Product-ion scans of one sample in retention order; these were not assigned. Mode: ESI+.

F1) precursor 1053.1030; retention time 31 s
BEGIN PEAKS
132.098=22
138.091=5
170.054=10
220.028=10
243.029=5
713.449=6
840.045=5
922.010=100
923.010=24
924.020=8
END PEAKS

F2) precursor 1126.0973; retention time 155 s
BEGIN PEAKS
188.069=100
189.070=27
205.094=82
206.103=19
206.108=14
499.226=13
524.117=14
525.223=13
818.620=17
922.013=23
END PEAKS

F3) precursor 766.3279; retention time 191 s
BEGIN PEAKS
186.077=28
259.110=25
302.097=37
401.196=24
403.146=32
407.194=100
516.172=41
535.245=26
665.279=28
766.327=52
END PEAKS

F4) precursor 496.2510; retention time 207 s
BEGIN PEAKS
120.074=18
141.101=20
156.096=18
166.082=23
183.110=21
201.121=100
229.114=31
268.164=19
425.210=20
444.231=19
END PEAKS

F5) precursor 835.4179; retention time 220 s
BEGIN PEAKS
159.097=19
226.116=19
341.141=35
358.156=18
504.207=34
618.278=28
635.298=100
636.303=64
736.270=22
835.417=42
END PEAKS

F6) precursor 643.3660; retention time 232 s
BEGIN PEAKS
120.076=27
185.087=32
213.084=58
229.115=22
247.075=19
298.172=21
326.170=73
327.172=24
413.195=29
443.250=100
END PEAKS

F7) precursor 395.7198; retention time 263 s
BEGIN PEAKS
86.089=27
120.080=49
149.053=16
166.082=33
173.125=49
185.086=31
213.083=100
229.176=16
298.173=25
326.173=19
END PEAKS

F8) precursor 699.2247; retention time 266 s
BEGIN PEAKS
106.061=43
191.080=29
242.131=24
306.119=35
333.087=100
334.112=24
350.118=33
381.145=35
482.858=26
540.178=28
END PEAKS

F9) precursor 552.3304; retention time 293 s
BEGIN PEAKS
72.105=12
118.085=16
149.814=12
184.071=100
216.106=13
329.832=12
330.898=13
423.090=13
451.139=13
535.329=14
END PEAKS

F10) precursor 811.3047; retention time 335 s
BEGIN PEAKS
108.047=13
163.055=15
184.065=24
418.990=14
425.134=100
426.140=38
454.997=12
567.180=14
642.287=14
795.350=19
END PEAKS

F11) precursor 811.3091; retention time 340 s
BEGIN PEAKS
79.045=3
184.063=4
311.681=3
409.162=8
425.136=100
426.141=24
426.196=3
427.137=13
428.144=6
606.895=3
END PEAKS

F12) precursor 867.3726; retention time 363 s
BEGIN PEAKS
437.191=4
453.169=100
454.171=24
455.169=11
END PEAKS

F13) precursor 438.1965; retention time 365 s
BEGIN PEAKS
105.067=5
119.082=10
123.115=6
199.057=6
290.824=7
303.120=33
365.735=6
366.008=5
380.436=5
438.197=100
END PEAKS

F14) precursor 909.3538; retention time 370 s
BEGIN PEAKS
337.267=13
415.206=13
436.851=13
437.193=100
438.199=16
453.180=12
491.147=15
495.149=21
497.146=18
499.167=17
END PEAKS

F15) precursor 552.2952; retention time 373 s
BEGIN PEAKS
84.079=15
119.081=21
121.063=38
138.063=14
153.065=17
184.072=17
237.095=15
437.195=100
438.198=25
531.126=17
END PEAKS

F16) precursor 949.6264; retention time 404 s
BEGIN PEAKS
104.102=9
105.104=7
412.881=6
460.249=6
496.339=100
497.345=28
498.260=6
498.349=11
518.316=11
519.323=12
END PEAKS

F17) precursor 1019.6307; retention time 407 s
BEGIN PEAKS
184.067=25
459.250=13
496.339=100
496.413=14
497.345=29
498.340=16
518.322=50
522.352=14
544.347=22
568.272=13
END PEAKS

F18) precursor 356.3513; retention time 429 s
BEGIN PEAKS
88.070=32
99.046=21
109.097=18
172.178=23
242.283=20
272.146=19
280.299=19
338.209=19
338.338=28
356.351=100
END PEAKS

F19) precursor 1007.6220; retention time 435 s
BEGIN PEAKS
89.103=13
184.076=15
341.303=100
342.306=30
482.324=21
483.330=33
505.307=14
524.383=28
526.288=25
988.123=14
END PEAKS

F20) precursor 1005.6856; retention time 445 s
BEGIN PEAKS
104.100=4
483.316=2
505.315=3
506.365=3
524.371=100
525.373=32
526.304=5
527.285=3
546.354=16
547.351=7
END PEAKS

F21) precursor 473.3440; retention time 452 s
BEGIN PEAKS
74.927=16
148.105=15
161.089=15
184.066=22
211.094=13
382.251=14
390.048=15
413.227=15
471.317=13
473.344=100
END PEAKS

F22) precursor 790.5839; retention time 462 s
BEGIN PEAKS
133.084=14
184.071=100
184.101=13
185.077=41
239.143=13
301.175=14
511.409=14
591.358=16
725.547=16
733.397=13
END PEAKS

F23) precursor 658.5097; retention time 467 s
BEGIN PEAKS
89.055=40
90.061=17
131.067=14
133.081=100
133.114=14
134.085=18
177.110=44
184.070=14
221.137=18
459.275=39
END PEAKS

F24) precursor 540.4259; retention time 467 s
BEGIN PEAKS
104.101=34
123.113=47
136.057=19
184.070=77
210.930=17
242.277=17
283.258=100
300.284=19
340.319=93
341.322=27
END PEAKS

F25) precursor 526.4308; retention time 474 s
BEGIN PEAKS
85.108=12
89.054=60
98.999=10
133.081=100
134.086=11
177.109=16
184.066=20
221.145=10
239.145=13
327.197=27
END PEAKS

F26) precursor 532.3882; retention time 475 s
BEGIN PEAKS
136.846=19
184.070=34
194.112=16
202.128=19
215.128=18
221.140=18
285.183=17
319.200=16
499.532=18
532.390=100
END PEAKS

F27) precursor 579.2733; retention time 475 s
BEGIN PEAKS
97.094=12
121.061=12
125.094=12
158.085=13
184.073=22
186.145=15
189.052=12
576.414=18
577.411=20
579.275=100
END PEAKS

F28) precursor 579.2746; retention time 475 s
BEGIN PEAKS
119.079=13
164.149=10
176.065=8
383.317=9
433.240=9
433.741=9
445.188=12
576.413=12
577.399=11
579.275=100
END PEAKS

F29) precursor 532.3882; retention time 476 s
BEGIN PEAKS
86.092=26
94.064=32
109.095=31
112.105=28
176.063=40
184.082=36
185.069=24
199.068=30
286.854=29
532.390=100
END PEAKS

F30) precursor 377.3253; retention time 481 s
BEGIN PEAKS
64.995=30
109.089=34
166.116=28
182.081=100
194.106=32
195.091=42
197.104=31
209.040=30
234.083=30
357.310=37
END PEAKS

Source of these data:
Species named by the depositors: Homo sapiens
Acquired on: maXis
Preparation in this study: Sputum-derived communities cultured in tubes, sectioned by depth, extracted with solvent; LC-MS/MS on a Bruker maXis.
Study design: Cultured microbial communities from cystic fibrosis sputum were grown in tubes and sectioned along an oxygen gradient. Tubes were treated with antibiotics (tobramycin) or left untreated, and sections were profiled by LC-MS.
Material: sputum culture section
Treatment: tobramycin
Project: 3D WinCF Tubes
